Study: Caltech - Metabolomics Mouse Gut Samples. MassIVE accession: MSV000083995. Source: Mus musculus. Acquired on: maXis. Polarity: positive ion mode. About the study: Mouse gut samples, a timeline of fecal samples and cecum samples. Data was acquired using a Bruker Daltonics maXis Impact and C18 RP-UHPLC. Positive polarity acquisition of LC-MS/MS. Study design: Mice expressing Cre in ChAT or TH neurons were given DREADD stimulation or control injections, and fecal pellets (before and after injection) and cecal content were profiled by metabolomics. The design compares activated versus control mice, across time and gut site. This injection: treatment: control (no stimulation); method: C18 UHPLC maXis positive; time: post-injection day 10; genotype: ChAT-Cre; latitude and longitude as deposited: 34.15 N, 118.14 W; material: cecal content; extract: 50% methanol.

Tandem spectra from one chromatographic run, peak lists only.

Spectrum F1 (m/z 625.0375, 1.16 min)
# M/Z, relative abundance
622.0286, 1.00
623.0326, 0.18
540.0062, 0.11
477.9899, 0.04

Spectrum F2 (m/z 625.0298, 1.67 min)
# M/Z, relative abundance
622.0289, 1.00
623.0318, 0.18
540.0062, 0.12
477.9889, 0.04

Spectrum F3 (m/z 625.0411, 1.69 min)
# M/Z, relative abundance
622.0286, 1.00
623.0314, 0.19
540.0063, 0.12
477.9903, 0.05
558.0178, 0.04

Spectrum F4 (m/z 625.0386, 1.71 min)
# M/Z, relative abundance
622.0289, 1.00
623.0319, 0.18
540.0071, 0.11
477.9902, 0.04

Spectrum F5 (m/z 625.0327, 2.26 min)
# M/Z, relative abundance
622.0288, 1.00
623.0322, 0.19
540.0063, 0.12
477.9896, 0.05

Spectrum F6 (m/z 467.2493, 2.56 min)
# M/Z, relative abundance
467.2499, 1.00
362.2076, 0.27
318.2206, 0.11
425.2395, 0.10
120.0789, 0.07
86.0956, 0.06
423.2619, 0.06
380.2142, 0.06
191.1170, 0.05
426.2336, 0.05

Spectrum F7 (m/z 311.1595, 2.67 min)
# M/Z, relative abundance
311.1593, 1.00
211.1072, 0.32
193.0965, 0.30
309.1826, 0.15
112.0377, 0.15
101.0580, 0.10
209.1314, 0.10
83.0487, 0.09
183.1090, 0.07
111.0576, 0.07

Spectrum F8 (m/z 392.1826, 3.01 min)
# M/Z, relative abundance
273.1221, 1.00
173.0689, 0.22
291.1291, 0.17
120.0804, 0.15
274.1266, 0.14
136.0741, 0.10
229.1526, 0.10
188.0765, 0.09
104.0530, 0.08
243.1347, 0.08

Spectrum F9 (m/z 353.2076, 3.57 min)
# M/Z, relative abundance
353.2042, 1.00
225.1225, 0.34
325.1736, 0.25
253.1511, 0.18
207.1133, 0.12
326.1779, 0.07
101.0599, 0.06
208.1195, 0.06
226.1252, 0.06
325.0702, 0.06

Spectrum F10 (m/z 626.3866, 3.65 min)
# M/Z, relative abundance
623.0326, 1.00
624.0336, 0.33
541.0074, 0.12
478.9922, 0.04

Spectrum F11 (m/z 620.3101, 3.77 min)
# M/Z, relative abundance
540.0056, 1.00
477.9891, 0.36
558.0148, 0.35
475.9930, 0.21
393.9685, 0.21
455.9870, 0.20
415.9714, 0.12
413.9775, 0.12
331.9533, 0.11
541.0074, 0.10

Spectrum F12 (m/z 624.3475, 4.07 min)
# M/Z, relative abundance
622.0292, 1.00
540.0062, 0.12
477.9891, 0.05
558.0175, 0.04
